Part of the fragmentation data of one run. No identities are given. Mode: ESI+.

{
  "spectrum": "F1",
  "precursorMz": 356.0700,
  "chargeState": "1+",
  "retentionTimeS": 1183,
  "mzs": [340.0501, 339.0354, 338.2566, 337.2181, 327.2932, 300.1679, 299.1464, 285.9621, 284.9764, 269.9832, 268.9588, 267.9806, 266.9820],
  "intensities": [52, 68, 21, 39, 13, 15, 34, 83, 139, 24, 56, 495, 999]
}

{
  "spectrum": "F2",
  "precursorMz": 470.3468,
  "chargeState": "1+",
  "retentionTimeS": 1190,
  "mzs": [461.9065, 453.3425, 452.3481, 442.2301, 435.3430, 434.3475, 432.3078, 426.4271, 424.3641, 415.1273, 414.1872, 413.1878, 410.3852, 396.2287, 385.1719, 316.3424, 298.3237, 288.1679, 271.2256, 270.2424, 226.2703, 183.1659],
  "intensities": [21, 108, 999, 16, 15, 39, 58, 26, 18, 14, 176, 42, 20, 15, 18, 53, 32, 128, 22, 429, 21, 13]
}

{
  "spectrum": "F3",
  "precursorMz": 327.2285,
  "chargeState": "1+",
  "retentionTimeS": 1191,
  "mzs": [327.2299, 310.2084, 309.2108, 308.2682, 299.2718, 291.2129, 285.2607, 283.1586, 281.2007, 271.1363, 269.2901, 267.2198, 253.1197, 250.9653, 245.1026, 243.1212, 239.2144, 221.1927, 215.1695, 177.1443, 135.0796, 133.0401],
  "intensities": [88, 67, 999, 140, 163, 59, 143, 81, 194, 614, 63, 110, 55, 273, 61, 52, 64, 51, 77, 65, 47, 112]
}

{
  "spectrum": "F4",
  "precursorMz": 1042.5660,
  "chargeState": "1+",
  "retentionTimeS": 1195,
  "mzs": [1025.6200, 1024.9254, 1024.1133, 1007.6180, 1006.6746, 969.4821, 927.5680, 909.5995, 906.4260, 857.5037, 817.5414, 815.6620, 777.4501, 759.4671, 741.4497, 737.5392, 625.4180, 609.4212, 573.4225, 493.2571, 325.2203, 289.1835],
  "intensities": [63, 29, 12, 13, 19, 15, 58, 45, 16, 307, 16, 11, 999, 16, 18, 17, 11, 26, 128, 520, 12, 181]
}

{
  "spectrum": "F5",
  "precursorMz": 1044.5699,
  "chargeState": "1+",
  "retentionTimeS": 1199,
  "mzs": [1027.7166, 1026.8582, 1009.7418, 959.4725, 929.5049, 911.6644, 859.5068, 858.5166, 841.5143, 779.4485, 778.4469, 777.5201, 575.4317, 574.3884, 573.5261, 495.3873, 494.2739, 493.3056, 476.3882, 328.3227, 290.1411, 289.1051],
  "intensities": [113, 98, 69, 30, 78, 73, 380, 137, 24, 999, 467, 89, 59, 68, 25, 154, 357, 222, 27, 27, 94, 136]
}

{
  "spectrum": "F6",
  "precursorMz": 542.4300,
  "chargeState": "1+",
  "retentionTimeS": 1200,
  "mzs": [525.3483, 524.4066, 523.4323, 497.3971, 494.4102, 493.4160, 367.2038, 360.1933, 359.1903, 358.1900, 283.1268, 282.1304, 281.1322, 197.0734, 196.0835, 195.0723, 168.0609, 167.0705, 151.0681, 150.0540, 149.0626, 138.9754],
  "intensities": [72, 65, 78, 40, 38, 74, 32, 143, 587, 365, 186, 999, 900, 55, 400, 609, 26, 42, 45, 43, 66, 46]
}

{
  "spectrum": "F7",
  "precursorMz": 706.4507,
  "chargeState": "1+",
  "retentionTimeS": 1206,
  "mzs": [697.8953, 689.5393, 688.5109, 687.8224, 674.5336, 671.4438, 670.4056, 661.7831, 660.4468, 650.4066, 647.4924, 646.5049, 633.3030, 615.4694, 580.4958, 577.3770, 576.2562, 565.4096, 559.2951, 521.2300, 185.0041, 184.0214],
  "intensities": [27, 202, 348, 31, 33, 131, 27, 27, 30, 35, 46, 33, 171, 63, 98, 899, 46, 51, 131, 228, 49, 999]
}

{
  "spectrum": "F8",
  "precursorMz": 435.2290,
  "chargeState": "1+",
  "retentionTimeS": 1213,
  "mzs": [417.2460, 416.3126, 399.2957, 389.2151, 379.1492, 361.1398, 343.1158, 333.2511, 323.0774, 305.0578, 239.0536, 193.1162],
  "intensities": [158, 26, 16, 17, 999, 243, 13, 13, 180, 50, 11, 15]
}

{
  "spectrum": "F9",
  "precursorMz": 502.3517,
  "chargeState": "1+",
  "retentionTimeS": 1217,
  "mzs": [459.2477, 432.3515, 431.3485, 399.1827, 386.3101, 385.3068, 385.2298, 361.2708, 350.2733, 349.2705, 339.2892, 317.2444, 315.2285, 306.2900, 305.2878, 304.2843, 303.2290, 267.1932, 233.1508, 164.0078, 122.0811, 120.9660],
  "intensities": [138, 302, 775, 56, 67, 226, 47, 68, 232, 999, 141, 97, 93, 152, 913, 616, 234, 133, 228, 71, 50, 65]
}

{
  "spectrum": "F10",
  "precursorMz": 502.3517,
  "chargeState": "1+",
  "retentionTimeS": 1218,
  "mzs": [494.1187, 485.3845, 484.3439, 483.4204, 467.3161, 466.3371, 459.2676, 446.2746, 445.3956, 441.2726, 432.3806, 431.3776, 387.3700, 373.2553, 361.2779, 359.3066, 349.2506, 332.3293, 317.2906, 306.2767, 305.2812, 304.2767],
  "intensities": [20, 999, 234, 23, 43, 35, 92, 58, 26, 23, 72, 154, 20, 20, 342, 20, 38, 22, 24, 82, 493, 299]
}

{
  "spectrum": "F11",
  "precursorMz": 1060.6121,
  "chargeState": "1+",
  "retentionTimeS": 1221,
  "mzs": [1043.6218, 1042.7351, 1025.6069, 1017.9000, 1000.7440, 975.4968, 875.6102, 834.6429, 833.4590, 819.4927, 793.3980, 779.6434, 777.4597, 611.4140, 609.5190, 569.4786, 549.3051, 535.3502, 493.3024, 459.3123, 265.1968, 251.1649],
  "intensities": [187, 102, 70, 20, 39, 21, 37, 24, 999, 896, 21, 29, 52, 23, 28, 40, 308, 259, 36, 26, 78, 68]
}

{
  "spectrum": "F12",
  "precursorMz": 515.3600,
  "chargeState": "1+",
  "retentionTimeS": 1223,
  "mzs": [515.3666, 497.3163, 479.3869, 459.2670, 445.3618, 444.3522, 443.3501, 442.2660, 441.2583, 386.2036, 385.1981, 368.1939, 367.1923, 330.1421, 329.1392, 316.1832, 315.1782, 312.1306, 311.1280, 270.2776, 165.0909, 133.0857],
  "intensities": [740, 197, 167, 197, 210, 999, 132, 379, 279, 788, 335, 328, 128, 280, 194, 194, 234, 198, 172, 134, 238, 146]
}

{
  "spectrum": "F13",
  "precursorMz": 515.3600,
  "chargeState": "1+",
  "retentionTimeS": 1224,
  "mzs": [498.3028, 497.3621, 496.3488, 479.3092, 459.2270, 445.2821, 444.3126, 443.3740, 442.2350, 441.2686, 386.1577, 385.1370, 330.1338, 315.1378],
  "intensities": [115, 73, 10, 15, 41, 15, 38, 11, 999, 252, 50, 21, 10, 17]
}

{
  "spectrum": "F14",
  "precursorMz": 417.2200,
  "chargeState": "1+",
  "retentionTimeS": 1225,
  "mzs": [400.2096, 399.2616, 398.3391, 389.2025, 381.3459, 371.2387, 361.1520, 347.1736, 343.1488, 335.1729, 329.1504, 315.2029, 297.1288, 296.1552, 289.2469, 288.2419, 164.9777, 157.0580, 129.0080, 121.0512, 120.0447, 119.0414],
  "intensities": [138, 999, 113, 513, 117, 87, 931, 108, 100, 161, 146, 193, 351, 245, 87, 150, 234, 213, 601, 223, 756, 999]
}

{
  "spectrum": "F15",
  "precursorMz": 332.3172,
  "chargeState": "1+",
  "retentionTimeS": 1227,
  "mzs": [315.2193, 314.2467, 313.2090, 297.1652, 296.2841, 288.2227, 285.1686, 284.2497, 276.1589, 275.1698, 271.3037, 270.2954, 261.1697, 240.2128, 236.1475, 235.2003, 122.0069, 118.0153, 104.0585, 91.0767, 86.1206, 74.0429],
  "intensities": [99, 809, 227, 26, 53, 30, 28, 795, 53, 55, 49, 55, 40, 559, 34, 33, 999, 39, 25, 58, 33, 71]
}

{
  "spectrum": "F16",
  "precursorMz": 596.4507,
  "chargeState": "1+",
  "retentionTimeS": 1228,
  "mzs": [579.3758, 578.3859, 566.4429, 561.4187, 540.4243, 510.5023, 455.3093, 414.2530, 366.2369, 358.2538, 353.2985, 352.3980, 338.2740, 337.1759, 304.2207, 293.2119, 286.2449, 281.1100, 270.3120, 263.1165, 237.0736, 140.9920],
  "intensities": [71, 132, 14, 15, 15, 21, 31, 305, 12, 15, 27, 15, 24, 999, 25, 48, 24, 207, 12, 13, 68, 37]
}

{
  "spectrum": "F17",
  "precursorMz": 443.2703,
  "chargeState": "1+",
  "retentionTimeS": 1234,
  "mzs": [426.3185, 425.3114, 424.3397, 415.2828, 407.3958, 397.3124, 388.2688, 387.2226, 386.2343, 385.3333, 383.3303, 373.2723, 369.2771, 368.2426, 359.2987, 358.2422, 331.2059, 330.1669, 289.2662, 288.2893, 270.2957, 155.1083],
  "intensities": [63, 468, 101, 35, 46, 32, 91, 999, 87, 27, 30, 40, 89, 60, 25, 25, 35, 38, 59, 200, 33, 29]
}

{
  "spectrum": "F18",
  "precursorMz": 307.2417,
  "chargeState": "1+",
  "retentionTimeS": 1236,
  "mzs": [290.2166, 289.1930, 271.1851, 265.2219, 261.2095, 251.9046, 251.0672, 249.1340, 237.1442, 233.2113, 223.1547, 201.1416, 195.0659, 145.0235],
  "intensities": [38, 110, 21, 15, 13, 18, 999, 31, 19, 19, 14, 661, 162, 175]
}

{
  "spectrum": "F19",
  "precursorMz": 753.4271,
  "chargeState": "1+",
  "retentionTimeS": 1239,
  "mzs": [744.7131, 736.4595, 735.6380, 734.8726, 718.3262, 717.4580, 710.5737, 709.5890, 697.5981, 694.5205, 693.4795, 655.6599, 619.7427, 618.5307, 612.3911, 393.2733, 392.3016, 379.3417, 364.1851, 362.2519, 361.4093, 340.1129],
  "intensities": [60, 540, 463, 127, 46, 48, 56, 58, 59, 43, 63, 49, 65, 44, 66, 230, 288, 999, 67, 75, 401, 141]
}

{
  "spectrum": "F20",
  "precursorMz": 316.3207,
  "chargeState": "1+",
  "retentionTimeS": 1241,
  "mzs": [316.3171, 299.1627, 270.2436, 254.9603, 134.1559, 88.1152],
  "intensities": [603, 11, 999, 11, 22, 44]
}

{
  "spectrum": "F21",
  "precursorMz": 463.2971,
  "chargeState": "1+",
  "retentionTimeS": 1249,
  "mzs": [446.2230, 445.2925, 427.3642, 417.3918, 407.2339, 389.2273, 351.1683, 333.1365],
  "intensities": [10, 538, 14, 13, 999, 667, 47, 28]
}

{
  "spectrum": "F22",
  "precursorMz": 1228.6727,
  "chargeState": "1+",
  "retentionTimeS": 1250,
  "mzs": [1210.9073, 1210.2651, 1202.0580, 1191.7831, 1188.1375, 1154.7103, 1123.2288, 1117.6517, 1094.5516, 1092.1389, 1077.4727, 1045.5239, 987.5306, 939.7312, 893.5247, 853.4743, 833.4974, 703.4776, 609.3746, 569.2859, 549.2990, 419.2600],
  "intensities": [32, 64, 39, 37, 46, 40, 62, 769, 35, 37, 81, 39, 999, 39, 46, 125, 685, 228, 86, 53, 345, 126]
}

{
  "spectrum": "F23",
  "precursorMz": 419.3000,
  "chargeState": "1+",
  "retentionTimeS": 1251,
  "mzs": [402.3146, 401.2671, 400.3638, 374.3171, 373.3355, 363.1776, 356.2650, 355.2918, 346.2472, 345.1815, 318.2072, 317.2226, 300.2187, 297.1354, 275.1254, 269.2195, 260.1827, 259.1746, 204.1284, 203.1131, 148.0446, 147.0288],
  "intensities": [17, 94, 16, 13, 16, 824, 62, 13, 47, 30, 24, 14, 20, 15, 18, 32, 644, 374, 999, 993, 84, 150]
}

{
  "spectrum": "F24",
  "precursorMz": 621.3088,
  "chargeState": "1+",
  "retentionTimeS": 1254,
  "mzs": [604.4630, 603.4171, 566.2758, 565.2702, 415.1387],
  "intensities": [14, 40, 215, 999, 23]
}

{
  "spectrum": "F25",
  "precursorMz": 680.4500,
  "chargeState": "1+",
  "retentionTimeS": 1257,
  "mzs": [663.5000, 662.4340, 645.4457, 624.3999, 621.4503, 620.4879, 497.5233, 496.3377, 495.3963, 424.1929, 184.8135, 184.0083, 179.0356, 178.0283, 177.0089],
  "intensities": [54, 101, 12, 27, 11, 13, 16, 16, 11, 15, 21, 999, 25, 66, 109]
}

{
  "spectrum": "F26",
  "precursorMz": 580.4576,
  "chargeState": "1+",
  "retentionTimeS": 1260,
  "mzs": [571.4113, 563.5135, 562.4328, 537.3119, 532.3889, 525.2035, 439.3163, 398.3126, 336.2905, 322.2177, 321.1721, 319.3582, 304.2399, 265.0903, 221.1414, 184.0168],
  "intensities": [27, 14, 65, 51, 12, 149, 19, 62, 38, 21, 999, 15, 23, 56, 10, 25]
}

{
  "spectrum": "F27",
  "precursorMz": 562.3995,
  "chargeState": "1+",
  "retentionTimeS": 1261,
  "mzs": [553.6580, 545.4102, 544.3767, 527.4061, 526.4560, 518.4231, 516.4548, 506.4064, 503.3693, 475.1636, 461.2402, 426.3380, 421.3082, 420.4286, 419.3376, 390.3107, 380.1920, 373.2227, 364.3118, 353.4170, 352.3259, 303.1271],
  "intensities": [126, 577, 999, 259, 142, 102, 89, 103, 116, 91, 91, 74, 424, 101, 171, 275, 876, 271, 90, 185, 88, 646]
}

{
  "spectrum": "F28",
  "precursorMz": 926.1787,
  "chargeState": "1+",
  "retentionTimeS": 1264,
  "mzs": [909.1240, 666.6277, 665.5956, 570.1656, 552.1689, 534.2494, 524.1691, 339.9916],
  "intensities": [108, 25, 44, 163, 999, 13, 22, 105]
}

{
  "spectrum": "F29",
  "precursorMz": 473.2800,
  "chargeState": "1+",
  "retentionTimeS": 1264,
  "mzs": [455.2802, 437.2674, 417.2152, 403.1915, 399.2051, 391.1777, 389.8191, 389.2036, 373.1994, 365.1813, 361.1424, 323.1202, 311.1111, 298.2797, 163.0970, 151.0860],
  "intensities": [218, 14, 226, 16, 73, 11, 43, 999, 15, 18, 15, 62, 289, 10, 25, 23]
}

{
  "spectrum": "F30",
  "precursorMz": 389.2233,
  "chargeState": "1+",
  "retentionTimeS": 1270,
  "mzs": [372.2126, 371.2892, 370.3318, 361.3481, 353.1866, 343.2445, 342.2341, 333.1999, 332.2797, 331.2279, 329.2391, 316.2801, 315.2147, 314.3079, 298.2788, 270.2731, 269.2975, 259.1772, 245.1960, 241.1463, 196.0769, 129.0409],
  "intensities": [213, 911, 254, 101, 159, 71, 58, 999, 603, 62, 99, 67, 366, 82, 165, 93, 114, 64, 55, 83, 65, 184]
}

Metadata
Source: Homo sapiens
Instrument: LTQ Orbitrap Velos
Preparation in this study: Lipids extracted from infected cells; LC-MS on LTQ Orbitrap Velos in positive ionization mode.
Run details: method: lipidomics, positive ionization, LTQ Orbitrap Velos; time: 12 h post-infection; strain: 2B4; material: cells; dose: MOI 5; treatment: mock infection
Data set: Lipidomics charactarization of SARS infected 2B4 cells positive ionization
